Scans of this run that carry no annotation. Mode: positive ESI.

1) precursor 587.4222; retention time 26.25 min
strong (>30%): 419.1680 475.3500
medium (5-30%): 363.1690
weak (<5%): 69.0021 71.1021 85.9960 94.9850 97.0250 313.1590 474.1760 474.8311 523.5660 531.3151 569.1750 569.5681

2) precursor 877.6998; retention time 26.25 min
strong (>30%): 184.0440 695.7150
medium (5-30%): 86.1161 86.9990 104.0700 122.9920 172.1240 262.7180 268.9720 270.0280 274.8690 301.9810 327.2211 327.8430 337.0010 398.9310 478.4821 502.4061 506.0070 508.1711 534.2250 536.4520 554.7010 558.0100 565.2910 618.8750 694.2690 734.9380 743.8190 762.1591 782.7660 791.8430 819.6250 832.4700 850.8650 860.4140

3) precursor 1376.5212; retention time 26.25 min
strong (>30%): 616.9310 648.9400 675.9581
medium (5-30%): 184.1801 462.7111 490.8670 504.8080 532.7640 533.1151 546.8140 547.8531 573.8750 574.8101 575.7111 587.9510 588.9830 589.6791 590.0220 590.7360 591.7940 603.8851 605.9330 615.9171 618.7961 621.9041 631.0360 646.9120 647.9330 649.4830 649.8170 662.8000 666.7850 675.0750 690.0350 799.7180 800.1080

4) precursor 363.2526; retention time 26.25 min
strong (>30%): 56.9671 148.9281
medium (5-30%): 123.1500 250.8800 251.2210 306.9810
weak (<5%): 57.9360 66.9960 70.9390 81.1000 83.1000 85.0450 99.0561 109.0390 121.1241 137.1630 143.1531 158.9990 161.0431 166.9910 184.1790 187.1100 202.0531 215.0721 223.0680 227.2461 239.0821 247.0030 263.2540 288.9510 289.2660 307.3080 325.1760 327.1161 345.0311 346.2360

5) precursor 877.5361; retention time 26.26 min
strong (>30%): 86.0951 184.0530 694.5180
medium (5-30%): 86.9931 95.0160 104.0160 124.9210 146.8441 185.1601 258.0130 267.9660 277.0210 300.9580 308.1550 321.9590 324.8930 326.8850 427.7070 467.2260 468.0750 478.3510 485.1841 503.2660 504.5000 508.1480 511.3401 533.3290 579.0831 595.2390 694.9170 760.5430 772.7350 818.8101
weak (<5%): 535.2401 699.0150 817.7560

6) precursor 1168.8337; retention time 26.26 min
strong (>30%): 86.0850 184.0391 478.2060 504.4370
medium (5-30%): 124.9841 162.8621 197.9560 363.3380 364.0090 364.9420 419.1780 445.2251 497.2590 504.9850 511.3851 523.2550 577.6300 758.4980 817.5220
weak (<5%): 247.2170 297.8911 309.0980 321.3071 353.9600 479.1190 480.4201 501.1450 502.1670 503.4990 504.0310 585.3470 744.2600 760.4680 764.2980 941.3430 1040.7410

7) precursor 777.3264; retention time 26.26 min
strong (>30%): 86.0830 184.1120 596.5930
medium (5-30%): 68.9800 81.0270 83.0920 97.0511 142.0520 147.0830 185.0170 300.3070 301.1871 302.3470 310.8150 355.1790 368.3920 371.4590 387.9701 392.3501 445.2760 478.4341 504.3021 504.7220 556.6530 574.5970 595.4300 638.3810 638.7140 708.8450 716.3130 720.5010 720.8190 723.4890 739.5181 762.0301 775.5450

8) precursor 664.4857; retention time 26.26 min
strong (>30%): 496.3080 497.3290 552.3831 553.4171 609.4520
medium (5-30%): 440.2470 441.2340 495.3871 536.3010 551.3170 592.4830 608.3980
weak (<5%): 184.1560 385.2201 495.0280 495.7290 608.9410 610.1541 648.3300

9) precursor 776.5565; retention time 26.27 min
strong (>30%): 146.8740 184.1550 387.2990 593.5291 717.5311
medium (5-30%): 68.9870 81.0920 83.0870 86.0670 90.9980 95.0460 107.0940 109.0000 124.9950 183.8210 185.1150 186.0930 197.9920 361.2000 390.3590 478.3110 479.3911 504.3750 571.4500 571.7570 592.5480 635.6600 716.4821
weak (<5%): 79.0371 93.0390 105.0520 123.0970 133.0950 135.0521 149.0790 551.4971

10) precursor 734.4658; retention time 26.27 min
strong (>30%): 183.7820
medium (5-30%): 478.3970 496.3690
weak (<5%): 105.1270 126.0050 551.5991

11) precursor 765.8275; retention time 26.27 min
strong (>30%): 184.1151 185.0741 185.9491
medium (5-30%): 102.1340 186.9510 188.0090 624.4860
weak (<5%): 85.0301 124.9820 146.8920 262.1660 263.2200 706.4920

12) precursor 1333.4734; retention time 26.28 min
strong (>30%): 504.6971 532.7890 546.8600 574.8950 588.9170 616.8710 633.8970 648.9111 676.0051
medium (5-30%): 478.3760 490.8690 504.2580 505.1230 505.7090 521.8071 531.8751 544.8830 547.8080 564.0560 564.9811 572.8071 573.8060 580.0180 586.8630 587.8370 589.7990 591.9551 605.8171 621.7930 647.8181 648.1541 674.9861 700.9651 826.9031 1121.4661 1224.6650

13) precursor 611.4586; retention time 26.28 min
strong (>30%): 68.9860 71.0510 355.0310 357.1100 500.3370 556.4730
medium (5-30%): 70.0120 72.9850 81.0141 83.0630 85.0180 91.0490 95.1240 97.0670 111.1130 112.0921 135.0440 149.0731 150.8251 167.0820 221.0841 223.0560 239.1231 240.0640 241.0610 284.8960 286.0061 298.9730 300.1441 301.0990 355.6530 356.2231 420.9250 430.2521 444.2910 499.4570

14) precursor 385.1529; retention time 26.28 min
strong (>30%): 224.9261 227.0030 239.0970 240.9920 301.0721
medium (5-30%): 57.0470 73.0290 83.0331 90.9260 93.0241 99.1030 148.8330 149.1340 150.8971 165.1121 167.0511 168.9961 221.1281 222.0821 223.0341 225.9490 228.0061 228.8940 239.8471 263.7821 275.0630 281.1910 295.0060 297.2950 298.2170 299.0930 300.1040 331.2360 358.8271 369.4091
weak (<5%): 74.0891

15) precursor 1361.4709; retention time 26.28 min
strong (>30%): 104.0520 504.1591 545.5861 546.9210 576.8340 577.4150 587.7680 605.7850 614.9171 615.9210 616.2610 691.3120 766.0230 783.8510
medium (5-30%): 265.2130 492.0231 558.5990 574.8340 586.6560 589.7791 602.7180 603.1320 620.8580 633.1310 649.1141 664.7831 675.0110 690.8430 697.8180 698.6381 705.2980 726.1660 754.3480 785.5410 859.1790 945.2181

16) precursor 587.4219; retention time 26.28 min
strong (>30%): 419.2831 420.2751 476.3910
medium (5-30%): 69.0790 71.0981 83.0991 85.1180 86.1160 111.0890 267.9030 363.1790 364.2550 383.1740 411.1210 420.7540 475.3931 475.8860 485.3360 526.7900
weak (<5%): 68.0330 80.9450 97.1130 114.9621 123.1630 163.1990 170.9651 246.0231 281.3141 324.1310 377.2391 402.2490 405.3220 429.0730 459.2421 507.6801 553.2810

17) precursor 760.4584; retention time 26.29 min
strong (>30%): 86.9060 98.0760 127.9630 182.7760 478.3840 496.4490 504.3870 577.5510
medium (5-30%): 97.0290 98.8650 100.8870 105.9930 106.9100 119.9290 124.1620 186.0060 300.2240 300.8061 313.3290 522.4360
weak (<5%): 89.9521 92.0070 138.9530 140.9100 144.0640 258.0010 265.1990 299.7630 339.2451 419.3860 445.2371

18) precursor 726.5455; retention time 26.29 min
strong (>30%): 586.5780
medium (5-30%): 71.0891 184.0690 585.4921
weak (<5%): 67.0070 68.9970 72.0260 75.0090 83.1090 86.1090 93.0280 95.1030 97.0411 98.9800 109.1290 119.0081 121.1130 124.9930 133.1570 146.9421 171.1430 204.1771 269.0160 281.2230 282.3201 300.3130 330.2191 331.2800 441.2851 544.7510 668.5861

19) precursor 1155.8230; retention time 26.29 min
strong (>30%): 86.0920 104.0821 184.0670 478.3820 504.3970
medium (5-30%): 97.1120 97.9691 162.9230 180.9850 198.1301 282.9660 289.1770 363.6810 364.2040 365.6520 445.1710 464.3310 478.8040 479.4510 492.3960 496.3100 497.1040 505.1451 511.1261 534.1090 552.4710 562.1980 650.8930 659.1810 777.2590 791.5380 803.6040 817.3680 817.7170 894.1880 1048.0090

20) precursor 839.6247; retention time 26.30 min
strong (>30%): 184.1170 185.0790
medium (5-30%): 86.0810 186.0930
weak (<5%): 87.0530 104.0140 125.0190 187.0701 479.5100 579.5290

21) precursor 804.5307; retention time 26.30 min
strong (>30%): 184.0670 607.4871 621.5621 745.5740
medium (5-30%): 86.0730 147.0141 313.2930 495.3720 551.3021 551.7590 599.5521 663.4891
weak (<5%): 70.9390 81.0210 85.0831 95.0950 97.0781 104.1191 109.0401 119.1210 124.9201 141.9990 185.1601 187.2401 354.0900 439.2201 489.3520 522.4800 527.4211 600.2270 621.1440 622.0731 622.4060 744.9960 746.2180 788.3801

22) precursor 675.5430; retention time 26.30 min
strong (>30%): 183.9680
medium (5-30%): 184.9390 283.2191 535.6021
weak (<5%): 71.0630 83.0931 85.0251 86.0410 111.0930 128.9451 281.1610 305.3410 314.3300 339.3850 383.3430 399.6670 426.7730 441.6520 448.3040 469.2421 505.8900 510.8150 525.8190 547.2020 548.5110 552.9940 605.8070 640.3350 658.8650

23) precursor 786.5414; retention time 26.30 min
strong (>30%): 184.1870
medium (5-30%): 184.9910

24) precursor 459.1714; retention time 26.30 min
strong (>30%): 148.9880 159.0180 166.9230 221.0180 221.9671 225.0510 225.9691 239.0710 240.0990 299.0160 299.9521 383.3191
medium (5-30%): 72.9190 91.0440 117.0050 119.0760 135.0191 150.0070 168.0141 184.1201 202.9680 226.8700 227.9401 245.9370 280.9801 281.7280 295.1271 296.2810 313.0520 314.1831 317.1091 369.1860 370.1900 371.9420 382.2431 411.9220

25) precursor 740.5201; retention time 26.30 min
strong (>30%): 184.0170
medium (5-30%): 162.9500 185.1030 186.0080 313.1820 599.5161
weak (<5%): 85.1220 86.1120 124.8910 203.1520 322.7760

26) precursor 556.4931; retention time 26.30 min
strong (>30%): 500.4170 521.5380
medium (5-30%): 86.9890 89.1240 115.1430 121.0340 126.9770 133.0830 167.1661 169.0620 236.2650 239.2531 257.0700 283.1840 285.1631 297.0120 300.3361 301.2950 311.1350 313.2820 335.8800 339.0451 360.0330 361.4030 371.2321 391.9270 419.4241 444.0760 457.0850 503.3690 503.7510 510.2420 521.1951 538.3121 538.7370
weak (<5%): 313.9911

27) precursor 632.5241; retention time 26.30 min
strong (>30%): 69.0560 81.0640 94.9161 97.0351 109.0621 119.0291 173.0740 184.1970 202.1041 285.0230 312.2390 325.7380 337.1820 339.2591 384.7660 400.0381 426.2321 433.4720 496.2020 507.3790 509.6990 510.0990 524.9940 526.4610 533.4991
medium (5-30%): 125.9060 135.1711 150.9310 198.9490 279.9380 384.1530 385.1190 425.6801 443.1760 468.1381 468.8160

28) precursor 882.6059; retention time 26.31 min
strong (>30%): 306.0430
medium (5-30%): 104.0400 577.4681 605.5690
weak (<5%): 82.9270 85.9740 95.0220 101.9491 113.1370 151.1571 205.8891 216.1611 227.1700 242.7610 246.9360 263.0250 289.8630 303.8461 304.9460 307.9680 361.7710 385.3030 425.3230 477.0330 478.1810 479.5001 497.4290 499.1990 501.9610 504.1500 578.6951 602.6351 668.3770 699.3800 780.4280 782.6971

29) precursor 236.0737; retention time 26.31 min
strong (>30%): 56.9410 95.0590 140.9751 180.0920 219.0670
medium (5-30%): 76.9721 101.9600 105.0740 109.1480 123.0851 124.1480 135.0290 179.1410
weak (<5%): 74.0741 80.9940 82.9820 87.1180 89.0940 95.9260 101.0080 106.9110 120.1141 121.0570 121.9760 129.1231 132.9780 133.9751 143.0850 148.9300 159.0891 162.1040 164.0671 177.0970 178.8080 190.1930 218.1500

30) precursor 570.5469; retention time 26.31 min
strong (>30%): 66.9130 69.0501 71.0990 83.0330 85.0941 95.0831 109.1161 111.0500 121.1280 123.0500 135.1360 225.2041 272.2940
medium (5-30%): 70.0250 73.0650 79.0210 82.0120 87.1231 89.0270 93.0971 96.0960 98.1070 99.0950 100.0980 112.0991 113.0750 125.0940 133.1110 149.0840 151.1360 153.0861 163.1170 172.1491 184.0020 207.1390 254.2540

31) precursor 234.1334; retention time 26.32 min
strong (>30%): 111.1251 154.9960 173.0381 217.0960
medium (5-30%): 55.0460 56.9510 83.0450 98.9391 100.9341 128.9570 146.9301 177.7831 199.1411 206.0420
weak (<5%): 59.0441 69.0700 84.1190 92.9331 95.0761 109.0520 113.0471 114.0550 115.0580 115.9270 122.1221 122.9160 125.1571 127.1400 134.9780 150.0341 157.1880 160.0301 175.0460 197.9670 216.0911 218.9280

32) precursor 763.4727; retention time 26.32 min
strong (>30%): 184.1270 184.9530 186.0060
medium (5-30%): 187.0940

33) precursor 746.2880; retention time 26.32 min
strong (>30%): 183.9601
medium (5-30%): 185.0270 186.0120 286.2300 287.3020
weak (<5%): 70.9350 86.0620 86.9740 104.0730 147.0770 186.8710 601.5840 623.4791

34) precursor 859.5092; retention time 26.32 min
strong (>30%): 86.0800 184.0770 283.8470 505.2170 676.5110 800.7881
medium (5-30%): 83.0420 86.9941 102.0001 105.0460 125.0680 145.0160 146.9330 161.8221 185.1051 202.0710 281.9420 282.9980 284.2210 297.7790 299.7461 307.9921 320.8491 337.8840 419.9621 478.3170 504.3351 505.5540 521.4560 544.8190 568.3690 578.3660 654.7200 658.8150 675.5370 813.6000

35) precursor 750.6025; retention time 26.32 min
strong (>30%): 361.2201 390.2701
medium (5-30%): 67.0191 68.9661 79.0191 81.1050 88.0891 90.9331 93.1060 95.0770 97.0581 105.1410 107.1330 109.1390 119.0960 121.0260 123.0820 129.0660 131.0681 133.1140 135.0740 145.1021 147.0150 157.0830 161.1961 171.0921 175.1210 183.9971 203.1801 269.3120 292.2440 364.2621 387.3120 609.5200
weak (<5%): 189.1880 626.5811

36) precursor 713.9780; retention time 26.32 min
strong (>30%): 382.8881 439.7600 466.7460 509.0290 512.8730 572.6151 577.0460 603.9280
medium (5-30%): 135.1611 184.1430 354.7360 355.1390 397.8260 398.2240 398.8290 424.0091 424.7700 425.1050 440.0900 467.3491 470.8641 479.8100 481.8191 492.8981 493.6711 502.1250 514.0580 534.9880 539.6050 562.7530 571.5210 573.0251 576.7380 577.4820 589.0201 604.3130

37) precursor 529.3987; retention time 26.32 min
strong (>30%): 104.0620 184.0531
medium (5-30%): 511.4330
weak (<5%): 125.0330 258.0431 452.3070 473.2411

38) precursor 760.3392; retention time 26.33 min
strong (>30%): 183.9460 184.8450
medium (5-30%): 86.8890 126.0830 496.3670
weak (<5%): 96.0470 104.8530 105.9130 106.9340 127.1090 127.8790 478.3340 504.3610 577.5660

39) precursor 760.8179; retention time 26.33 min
strong (>30%): 87.0860 87.9650 88.9080 99.9580 184.1330 496.3590
medium (5-30%): 99.0450 104.9630 107.0850 128.1250 182.8240 478.3750 504.3760 522.4460
weak (<5%): 90.1270 91.9000 93.8660 96.9990 101.9820 121.1490 124.1330 142.8631 143.8190 145.0870 186.1330 265.1950 313.2660 419.3020 445.3120 577.5490

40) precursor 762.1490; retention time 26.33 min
strong (>30%): 184.1250 185.0160
medium (5-30%): 186.0441
weak (<5%): 125.0630

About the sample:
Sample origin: Homo sapiens
Mass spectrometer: Orbitrap Eclipse
Study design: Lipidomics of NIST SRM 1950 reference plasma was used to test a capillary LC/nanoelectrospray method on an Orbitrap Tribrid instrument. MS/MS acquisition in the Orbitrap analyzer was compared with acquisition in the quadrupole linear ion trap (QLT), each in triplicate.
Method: MS/MS in quadrupole linear ion trap
Material: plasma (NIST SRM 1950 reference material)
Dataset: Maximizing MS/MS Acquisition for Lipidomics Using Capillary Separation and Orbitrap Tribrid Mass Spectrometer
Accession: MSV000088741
